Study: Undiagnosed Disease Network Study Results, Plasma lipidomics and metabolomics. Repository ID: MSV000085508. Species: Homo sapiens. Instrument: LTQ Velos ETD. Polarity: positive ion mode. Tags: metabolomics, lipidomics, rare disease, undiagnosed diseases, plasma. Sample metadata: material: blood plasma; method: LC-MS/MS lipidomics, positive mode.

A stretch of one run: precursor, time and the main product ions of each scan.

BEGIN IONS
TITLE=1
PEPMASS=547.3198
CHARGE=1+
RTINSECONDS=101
123.038 99
229.153 84
255.097 97
333.212 107
343.297 82
359.295 103
417.280 520
427.270 135
449.157 204
459.350 170
471.391 139
473.311 126
485.397 94
487.290 295
489.353 121
503.215 131
511.336 290
512.349 289
515.379 103
528.784 266
529.554 999
530.427 602
END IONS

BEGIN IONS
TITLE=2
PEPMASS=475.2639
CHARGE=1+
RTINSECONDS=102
99.099 31
111.153 39
113.036 75
123.023 92
137.039 47
157.130 65
169.185 39
181.126 38
215.205 31
346.143 132
377.928 35
399.227 76
401.219 39
409.268 30
415.502 33
416.363 34
425.273 36
431.290 30
441.284 208
457.413 47
458.305 165
459.243 999
END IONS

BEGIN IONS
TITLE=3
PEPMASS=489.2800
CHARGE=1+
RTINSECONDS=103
255.164 42
283.303 49
328.796 39
335.309 45
359.172 100
369.300 42
377.097 35
389.073 44
391.000 56
401.226 84
415.227 50
429.231 107
431.227 70
443.255 71
445.424 66
453.350 41
454.349 72
470.534 41
471.282 569
472.302 423
480.809 459
489.285 999
END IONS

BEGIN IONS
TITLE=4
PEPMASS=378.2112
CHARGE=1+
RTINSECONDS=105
99.123 920
101.076 342
109.083 113
111.073 299
115.086 641
123.122 356
125.158 109
137.110 157
139.088 120
141.096 409
141.931 210
151.132 149
157.008 553
171.156 114
215.148 119
248.099 371
256.978 93
311.233 118
318.258 195
343.225 119
360.158 999
361.152 901
END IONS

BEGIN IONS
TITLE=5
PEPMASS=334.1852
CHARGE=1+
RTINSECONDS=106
97.042 438
99.009 186
109.063 154
111.127 123
113.144 264
115.077 163
123.058 91
125.146 64
139.101 80
141.114 71
149.110 131
155.152 67
157.134 241
167.079 152
169.124 188
171.094 264
204.105 126
215.061 122
274.182 97
299.260 127
316.218 587
317.186 999
END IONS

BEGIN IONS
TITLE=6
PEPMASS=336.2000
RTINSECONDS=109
99.092 111
101.089 104
113.077 101
115.105 153
123.004 93
141.140 54
155.171 65
204.061 65
206.020 66
218.234 60
222.272 99
236.224 95
248.226 84
262.215 53
276.192 176
278.134 145
290.258 56
294.242 60
300.227 132
301.224 165
318.187 999
319.144 387
END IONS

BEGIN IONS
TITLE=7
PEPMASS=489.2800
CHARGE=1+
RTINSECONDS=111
123.139 80
211.155 81
255.180 142
269.288 73
283.180 115
357.256 84
359.214 252
369.268 151
391.216 72
401.321 157
413.330 92
426.324 84
429.289 268
430.833 91
431.487 154
443.376 107
445.346 159
453.288 153
454.266 217
471.231 999
472.293 968
480.839 843
END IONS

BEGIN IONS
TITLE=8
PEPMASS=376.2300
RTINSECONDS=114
97.070 86
99.029 338
101.077 51
111.077 59
113.039 83
115.140 57
123.016 39
125.160 44
141.123 44
157.044 433
165.115 40
169.023 71
171.192 37
299.125 64
301.124 40
313.228 32
316.203 42
317.201 41
325.183 39
341.203 336
358.253 189
359.180 999
END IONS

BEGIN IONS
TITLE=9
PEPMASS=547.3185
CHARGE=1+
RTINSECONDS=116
269.043 82
329.202 72
343.314 82
357.108 133
359.205 79
361.232 87
374.229 72
389.209 85
415.101 76
417.224 509
427.208 96
449.132 305
459.348 231
473.251 140
487.379 189
489.326 133
503.360 148
511.275 105
512.275 302
515.341 89
529.222 999
530.270 468
END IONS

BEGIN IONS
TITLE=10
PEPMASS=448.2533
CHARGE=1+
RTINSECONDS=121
97.073 130
99.033 159
109.120 144
110.991 114
112.992 110
115.061 136
123.096 131
141.118 134
157.128 167
169.145 208
187.029 91
204.169 87
301.202 76
318.170 320
371.248 128
381.230 86
385.239 83
397.189 79
402.949 79
413.072 311
430.449 433
431.202 999
END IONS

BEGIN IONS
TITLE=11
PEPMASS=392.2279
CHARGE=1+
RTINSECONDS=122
97.125 213
99.071 276
101.104 99
111.058 88
115.113 156
123.103 124
127.087 88
139.136 94
149.113 65
157.076 268
169.175 70
262.209 104
280.169 75
329.215 138
332.101 104
341.229 89
348.325 100
356.386 119
357.250 383
373.431 83
374.315 769
375.270 999
END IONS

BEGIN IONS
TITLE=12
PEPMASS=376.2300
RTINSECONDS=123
99.049 347
101.098 43
109.061 48
111.005 65
113.056 80
115.098 62
123.049 61
125.057 48
127.127 44
141.083 42
157.065 487
168.976 61
171.040 46
246.133 53
299.088 98
313.232 43
316.289 46
331.263 38
341.075 417
357.423 38
358.361 343
359.211 999
END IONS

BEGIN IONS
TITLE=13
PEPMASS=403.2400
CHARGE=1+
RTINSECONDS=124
123.015 63
217.163 52
255.225 114
271.020 91
283.326 159
284.303 69
289.079 47
305.145 116
315.024 52
326.219 135
329.177 179
343.156 160
345.238 75
357.265 91
358.301 76
359.185 126
361.197 55
367.269 181
368.264 97
371.233 50
385.331 999
386.239 701
END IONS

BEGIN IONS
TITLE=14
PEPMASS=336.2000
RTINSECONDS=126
97.118 76
99.091 94
101.117 123
109.100 43
111.147 47
115.094 98
123.121 94
137.017 61
152.954 56
164.200 71
173.132 45
222.226 112
248.191 66
276.179 82
278.273 55
291.176 43
294.003 67
300.200 96
301.226 65
308.140 45
318.180 999
319.091 362
END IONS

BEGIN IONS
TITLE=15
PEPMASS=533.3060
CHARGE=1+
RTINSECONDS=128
123.114 82
289.198 90
345.235 92
359.109 86
403.326 229
413.237 96
429.130 73
435.207 103
439.333 83
457.312 77
473.277 202
475.268 255
487.404 100
489.475 96
497.476 131
498.374 293
501.465 69
515.325 999
516.340 738
522.003 92
524.268 154
524.931 489
END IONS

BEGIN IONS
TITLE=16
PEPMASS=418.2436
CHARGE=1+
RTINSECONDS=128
99.043 614
113.059 901
123.080 999
162.799 460
207.868 534
230.156 511
278.053 475
288.941 430
401.211 529
END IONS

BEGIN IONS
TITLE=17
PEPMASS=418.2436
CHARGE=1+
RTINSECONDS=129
99.051 59
123.129 71
127.156 79
177.163 52
233.172 67
275.097 125
293.230 83
305.197 75
319.167 65
320.952 91
331.314 63
342.285 54
359.260 174
361.226 53
373.310 100
374.332 55
375.226 72
377.189 80
383.156 157
384.175 176
401.187 999
402.261 553
END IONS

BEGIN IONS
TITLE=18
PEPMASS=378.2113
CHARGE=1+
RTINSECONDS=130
97.118 340
99.043 455
101.140 222
111.110 170
113.089 226
115.085 244
123.100 160
130.995 103
141.069 213
142.116 103
157.086 211
171.189 105
231.087 121
248.122 201
318.224 124
333.208 102
342.243 107
343.276 146
354.979 113
360.204 582
361.176 749
369.393 999
END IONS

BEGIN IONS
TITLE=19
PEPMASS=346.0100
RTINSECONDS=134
112.099 257
113.060 17
143.002 15
158.013 14
168.034 37
172.029 21
183.993 21
186.008 46
186.045 85
198.008 16
199.016 68
200.972 12
212.024 95
214.040 117
217.027 27
229.998 77
230.035 24
243.006 210
258.029 999
260.008 12
302.019 752
346.009 102
END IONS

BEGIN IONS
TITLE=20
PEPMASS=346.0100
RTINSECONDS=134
258.019 61
301.984 999
311.215 12
328.344 22
329.178 115
END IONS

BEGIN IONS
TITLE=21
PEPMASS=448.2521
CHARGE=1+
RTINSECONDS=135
97.043 52
99.021 72
109.061 66
111.116 47
113.043 79
115.079 80
123.056 65
125.144 40
141.111 49
157.133 57
169.058 122
171.170 39
187.150 45
204.141 49
318.213 191
371.217 89
385.178 51
403.300 64
413.117 178
429.340 46
430.405 253
431.244 999
END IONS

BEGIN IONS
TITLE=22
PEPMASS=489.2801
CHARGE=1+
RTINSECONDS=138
357.312 16
359.285 34
367.981 28
391.086 14
401.156 22
425.311 20
429.397 23
431.297 26
433.692 22
443.461 16
444.258 17
445.513 19
452.171 15
453.315 26
454.236 35
457.339 17
471.358 267
472.309 319
477.821 13
480.815 999
481.761 20
483.241 18
END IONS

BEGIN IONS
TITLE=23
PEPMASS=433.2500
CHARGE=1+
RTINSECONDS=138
123.113 27
235.171 28
320.806 43
323.066 29
337.083 26
345.252 42
359.175 27
370.207 30
373.148 40
375.213 55
387.233 61
388.172 31
389.394 68
391.254 29
397.162 43
398.276 61
401.177 37
405.383 34
415.274 480
416.251 999
424.169 42
424.997 52
END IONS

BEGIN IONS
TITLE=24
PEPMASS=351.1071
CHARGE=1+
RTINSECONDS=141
123.076 143
137.076 64
167.022 51
178.998 48
185.100 42
193.136 81
209.186 45
211.202 73
239.291 64
249.039 43
253.119 80
254.180 49
263.133 55
287.229 43
291.332 58
293.208 221
305.182 314
307.368 52
309.211 57
319.252 66
333.199 999
334.274 58
END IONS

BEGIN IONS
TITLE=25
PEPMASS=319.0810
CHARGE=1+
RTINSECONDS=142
97.072 68
99.075 124
100.070 48
109.131 56
127.150 87
165.133 100
173.026 45
179.071 108
231.118 48
241.168 75
245.265 44
255.233 63
259.232 78
261.208 73
263.263 43
273.287 45
277.091 46
284.150 54
287.084 58
291.279 98
301.246 999
302.109 425
END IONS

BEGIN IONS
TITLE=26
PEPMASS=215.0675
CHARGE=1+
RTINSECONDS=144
71.063 69
83.061 179
89.103 10
97.008 84
101.071 222
119.059 999
137.068 22
165.006 110
183.010 27
185.092 21
197.134 48
END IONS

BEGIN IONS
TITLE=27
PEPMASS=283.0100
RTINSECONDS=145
89.065 405
123.060 118
133.037 692
151.118 48
155.156 49
165.173 47
169.036 49
177.093 794
183.190 42
185.186 48
195.099 192
205.110 42
209.216 44
221.107 81
223.104 91
225.099 111
237.243 219
239.150 187
241.160 140
247.233 114
264.155 92
265.153 999
END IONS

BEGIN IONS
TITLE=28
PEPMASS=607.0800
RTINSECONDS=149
282.963 12
309.040 11
315.020 999
363.277 10
419.111 11
476.369 16
477.334 22
519.222 17
531.411 11
533.236 13
545.441 10
547.405 25
549.468 15
571.407 31
572.455 13
588.470 31
589.402 336
590.446 118
597.340 14
598.141 51
598.928 10
END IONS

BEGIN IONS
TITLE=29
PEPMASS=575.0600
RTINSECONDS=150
255.189 23
283.020 897
315.040 999
385.382 19
443.307 26
445.294 43
487.427 30
497.375 24
499.286 34
500.263 19
515.522 31
517.346 39
537.238 24
539.272 94
540.330 53
543.066 31
556.363 166
557.400 437
558.403 83
566.080 468
566.941 118
569.063 33
END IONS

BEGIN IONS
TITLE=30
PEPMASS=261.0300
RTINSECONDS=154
165.027 38
183.046 938
228.994 999
243.070 34
END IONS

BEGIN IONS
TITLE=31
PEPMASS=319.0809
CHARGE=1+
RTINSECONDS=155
95.111 294
96.922 365
129.870 308
181.796 349
259.114 999
269.953 334
284.218 362
END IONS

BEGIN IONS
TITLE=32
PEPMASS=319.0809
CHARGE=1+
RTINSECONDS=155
99.133 56
109.115 52
155.143 44
157.054 100
158.145 52
174.123 63
179.163 47
191.141 48
193.197 72
205.222 50
206.102 44
223.150 51
231.286 69
245.296 65
259.180 196
261.259 134
263.281 64
273.133 42
283.245 49
287.100 81
301.175 999
302.125 240
END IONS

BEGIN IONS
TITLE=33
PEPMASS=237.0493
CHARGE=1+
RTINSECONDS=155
111.065 28
113.115 45
115.001 24
118.978 90
121.080 43
123.037 125
131.124 40
137.175 41
141.094 37
149.142 48
159.124 53
165.145 25
177.186 171
179.149 157
181.028 26
191.147 105
195.180 59
201.218 90
204.930 428
209.246 30
218.235 41
219.127 999
END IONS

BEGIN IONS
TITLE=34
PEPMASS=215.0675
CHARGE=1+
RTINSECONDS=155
71.080 67
83.078 196
96.998 96
101.063 213
119.056 999
137.066 30
165.059 110
183.072 31
185.175 27
197.129 57
215.064 19
END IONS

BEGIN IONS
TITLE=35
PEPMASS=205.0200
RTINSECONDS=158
63.062 23
97.076 24
109.075 69
119.130 34
121.028 50
123.144 38
133.027 23
135.138 71
145.067 144
147.036 429
149.171 101
159.127 29
161.067 236
163.147 274
164.007 25
173.108 24
175.168 21
177.063 174
177.797 16
187.095 615
187.989 999
189.022 23
END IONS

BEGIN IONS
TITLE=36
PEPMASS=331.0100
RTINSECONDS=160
104.992 46
123.080 5
128.953 10
132.987 11
147.002 6
151.052 11
173.019 9
175.034 6
181.061 8
203.106 7
235.109 18
237.050 9
248.965 10
248.999 9
249.059 10
249.108 12
253.119 20
262.982 17
271.091 20
273.108 12
298.983 23
331.010 999
END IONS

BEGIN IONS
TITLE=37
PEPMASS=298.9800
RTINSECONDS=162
123.041 90
135.003 362
155.067 58
156.948 88
164.930 136
169.048 69
173.055 122
186.912 69
209.079 60
211.094 186
211.131 91
217.044 415
217.081 999
221.018 264
225.051 105
235.109 93
255.132 112
266.980 66
271.145 129
281.072 74
END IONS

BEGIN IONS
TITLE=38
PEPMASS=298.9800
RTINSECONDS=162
123.034 167
135.098 90
139.091 96
168.979 166
181.128 97
195.105 83
199.164 97
209.070 229
211.196 333
217.121 983
225.124 395
235.060 165
237.193 115
239.227 156
241.195 105
243.153 96
253.171 280
254.993 334
263.117 174
267.006 191
280.327 98
281.143 999
END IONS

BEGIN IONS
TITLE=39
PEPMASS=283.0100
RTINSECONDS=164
89.101 190
123.114 219
133.103 470
135.100 81
153.142 74
165.047 110
169.075 78
177.123 488
179.205 62
195.122 305
201.111 123
209.125 481
221.257 126
223.164 298
224.210 58
225.071 130
237.182 164
239.125 186
247.215 86
255.126 78
265.150 999
266.158 71
END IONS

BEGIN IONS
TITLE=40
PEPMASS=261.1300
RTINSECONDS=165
102.995 9
105.030 8
117.052 22
132.936 9
147.034 39
157.136 10
161.199 15
165.082 21
179.029 25
183.035 648
201.101 36
203.190 11
215.184 14
217.020 13
228.088 13
228.994 670
231.063 7
233.147 9
242.260 9
243.188 114
244.148 16
261.127 999
END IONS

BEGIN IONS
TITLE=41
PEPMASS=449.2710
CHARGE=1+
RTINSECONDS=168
277.120 185
284.959 403
319.231 362
335.178 529
349.234 317
361.230 390
367.065 988
389.188 772
391.265 393
393.089 476
405.288 330
417.294 202
431.179 999
432.250 308
440.740 586
END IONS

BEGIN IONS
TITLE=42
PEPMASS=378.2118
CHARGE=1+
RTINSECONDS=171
95.098 32
97.053 108
99.075 135
101.042 95
111.134 56
113.064 80
115.105 152
123.118 51
141.095 82
142.163 32
157.128 108
231.060 29
248.165 43
290.213 57
318.244 66
320.167 35
333.127 27
343.241 88
359.263 39
360.367 188
361.280 281
378.211 999
END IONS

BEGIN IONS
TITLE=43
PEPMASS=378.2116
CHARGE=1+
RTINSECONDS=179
99.026 495
101.092 265
111.072 414
113.128 547
115.093 639
123.050 226
125.128 135
137.141 93
141.069 332
142.177 102
155.068 112
157.093 348
159.168 110
171.129 115
231.134 107
248.158 331
290.235 109
331.943 100
342.254 88
343.235 264
360.128 694
361.132 999
END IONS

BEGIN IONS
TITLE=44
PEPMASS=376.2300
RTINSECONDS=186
97.053 86
99.058 306
101.127 40
109.147 38
113.068 68
115.127 59
123.101 57
125.102 32
141.133 31
157.062 418
169.067 73
171.132 41
183.129 35
271.076 31
299.160 71
301.181 36
313.295 42
316.388 46
331.259 58
340.192 39
341.210 300
359.062 999
END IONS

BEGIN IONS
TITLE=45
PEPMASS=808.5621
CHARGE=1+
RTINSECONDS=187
191.174 40
235.082 44
249.168 37
263.192 41
279.008 43
293.077 37
337.305 42
351.212 51
381.217 48
439.176 44
483.559 39
599.440 43
681.407 44
682.613 40
711.223 44
733.541 55
748.634 47
770.917 42
773.516 75
789.993 46
791.457 999
799.434 181
END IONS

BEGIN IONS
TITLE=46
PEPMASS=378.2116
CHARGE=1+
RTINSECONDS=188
85.120 104
95.124 125
97.130 340
99.135 645
111.084 233
113.108 405
115.059 615
123.115 367
131.054 111
137.135 97
139.153 98
141.148 382
142.155 133
157.051 420
159.147 137
231.193 144
248.233 339
315.328 106
327.144 112
343.178 228
360.198 740
361.225 999
END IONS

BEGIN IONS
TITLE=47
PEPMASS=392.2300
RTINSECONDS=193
95.113 83
97.102 222
99.033 288
101.094 112
111.047 122
113.011 231
115.121 134
123.065 142
127.059 88
141.043 95
149.034 95
156.993 338
169.160 80
280.121 119
329.259 95
332.158 101
337.029 141
341.316 92
357.152 347
373.328 87
374.254 688
375.170 999
END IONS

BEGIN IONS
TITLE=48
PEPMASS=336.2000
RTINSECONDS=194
95.069 57
101.104 82
113.044 52
115.093 87
123.081 90
137.122 46
155.149 45
157.164 67
178.138 44
218.187 54
222.088 105
262.133 56
274.104 61
276.102 114
277.152 288
278.230 147
285.236 79
290.202 90
292.211 66
300.300 117
318.202 999
319.253 329
END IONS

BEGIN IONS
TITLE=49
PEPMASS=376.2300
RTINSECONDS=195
97.123 129
99.063 323
111.108 61
113.077 106
115.069 64
123.082 75
125.125 56
127.086 45
146.132 48
157.057 486
169.159 80
171.028 67
215.072 42
246.051 63
299.185 45
313.290 64
316.255 49
340.352 43
341.282 341
357.658 44
358.346 228
359.208 999
END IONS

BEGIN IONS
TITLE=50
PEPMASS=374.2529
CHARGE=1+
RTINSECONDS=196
111.021 55
113.054 229
123.106 45
146.076 824
169.098 54
297.197 86
328.216 46
329.185 91
339.199 194
356.314 302
357.168 999
END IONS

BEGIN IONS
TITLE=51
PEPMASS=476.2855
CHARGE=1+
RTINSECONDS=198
123.106 49
347.200 95
349.320 51
363.198 65
375.023 57
377.460 50
379.126 49
389.382 71
401.354 58
403.301 68
417.202 292
419.218 136
431.401 109
433.223 58
441.367 126
442.275 120
458.354 80
459.309 999
460.300 703
468.265 68
469.008 65
470.855 111
END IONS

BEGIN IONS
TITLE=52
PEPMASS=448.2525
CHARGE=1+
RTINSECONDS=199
97.074 128
99.083 138
101.061 66
109.066 106
111.093 108
113.092 131
115.019 149
123.094 120
125.124 90
137.066 67
141.086 107
156.986 156
169.041 249
187.107 81
204.201 99
318.167 407
371.179 110
381.254 71
385.263 71
413.275 287
430.290 334
431.232 999
END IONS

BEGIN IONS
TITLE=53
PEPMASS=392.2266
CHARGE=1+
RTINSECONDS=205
97.072 186
99.068 250
109.054 96
111.141 106
113.094 263
115.057 140
123.128 125
127.005 112
141.148 93
157.141 369
169.172 92
171.086 84
280.219 96
329.222 114
332.305 111
341.232 99
356.196 93
357.184 407
373.380 116
374.318 676
375.195 999
383.851 81
END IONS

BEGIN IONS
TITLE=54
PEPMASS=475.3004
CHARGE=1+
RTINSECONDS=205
99.108 41
111.100 45
113.098 78
123.114 111
153.137 31
155.138 35
157.041 83
169.102 42
181.036 38
214.967 32
346.191 120
377.793 34
399.314 99
401.132 51
416.351 43
425.201 39
431.296 45
441.249 203
457.406 82
458.420 214
459.254 999
470.771 39
END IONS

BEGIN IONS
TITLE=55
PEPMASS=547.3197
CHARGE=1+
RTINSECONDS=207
227.152 88
228.203 76
265.064 106
343.227 93
345.316 78
357.117 95
361.262 107
415.273 79
417.334 543
449.169 119
459.278 186
485.462 83
487.340 199
489.330 189
501.389 74
503.413 159
511.282 125
512.302 171
528.709 218
529.446 999
530.433 867
538.597 296
END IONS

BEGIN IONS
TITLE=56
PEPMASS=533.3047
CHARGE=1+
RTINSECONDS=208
122.984 37
343.247 48
361.143 38
401.261 42
403.312 148
435.092 51
445.224 73
456.354 40
457.245 48
459.284 60
471.317 37
473.204 183
475.291 125
489.349 47
497.224 61
498.336 102
501.157 42
515.273 459
516.320 368
524.794 344
525.441 55
533.301 999
END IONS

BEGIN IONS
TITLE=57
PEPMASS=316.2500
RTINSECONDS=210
85.069 93
155.149 43
189.130 5
239.143 16
257.188 454
270.239 10
281.295 14
298.297 23
299.117 113
316.248 999
END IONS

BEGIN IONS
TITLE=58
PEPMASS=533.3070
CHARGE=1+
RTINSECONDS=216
255.132 132
343.241 113
345.137 121
375.266 178
403.264 368
417.391 142
433.218 119
435.129 130
445.335 168
456.317 137
457.281 153
459.353 183
473.253 442
475.188 446
497.420 147
498.294 256
501.291 120
514.684 151
515.366 959
516.268 999
524.723 852
525.406 142
END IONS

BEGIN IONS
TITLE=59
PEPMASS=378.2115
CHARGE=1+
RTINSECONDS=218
95.130 162
99.045 743
101.043 474
111.127 219
113.070 511
115.104 662
123.095 506
131.119 110
139.151 130
141.134 344
142.121 236
157.089 628
171.062 123
231.147 120
248.246 476
311.315 108
315.387 141
318.243 123
327.288 145
343.253 236
360.267 999
361.217 681
END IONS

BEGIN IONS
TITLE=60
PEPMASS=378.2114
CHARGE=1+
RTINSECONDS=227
95.131 65
99.029 383
101.124 143
109.063 87
113.151 165
115.124 245
123.122 168
131.054 67
141.109 156
142.155 89
157.117 285
159.095 58
171.156 89
231.078 54
248.183 230
301.166 65
318.158 88
319.329 55
343.248 97
360.163 493
361.239 534
378.211 999
END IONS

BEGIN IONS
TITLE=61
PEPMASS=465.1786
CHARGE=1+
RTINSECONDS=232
331.157 32
377.084 40
387.183 646
405.268 20
409.114 381
433.123 999
433.771 39
446.325 13
447.270 58
END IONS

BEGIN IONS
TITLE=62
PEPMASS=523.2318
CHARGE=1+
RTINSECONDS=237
237.114 56
279.017 66
293.279 90
294.964 50
321.271 62
323.281 54
365.360 59
393.180 216
409.232 85
423.260 49
425.283 73
435.393 89
463.256 234
464.445 55
465.229 524
477.473 75
487.285 64
504.567 130
505.404 568
506.494 50
514.264 999
514.978 364
END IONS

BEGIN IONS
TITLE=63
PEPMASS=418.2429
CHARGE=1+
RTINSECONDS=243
123.150 71
127.142 50
233.206 46
245.118 91
275.210 92
279.231 49
289.303 60
293.314 52
301.081 333
305.101 46
331.249 58
357.301 55
359.178 146
361.230 106
363.201 130
373.242 130
374.188 50
377.337 65
383.359 117
384.248 85
401.253 999
402.216 357
END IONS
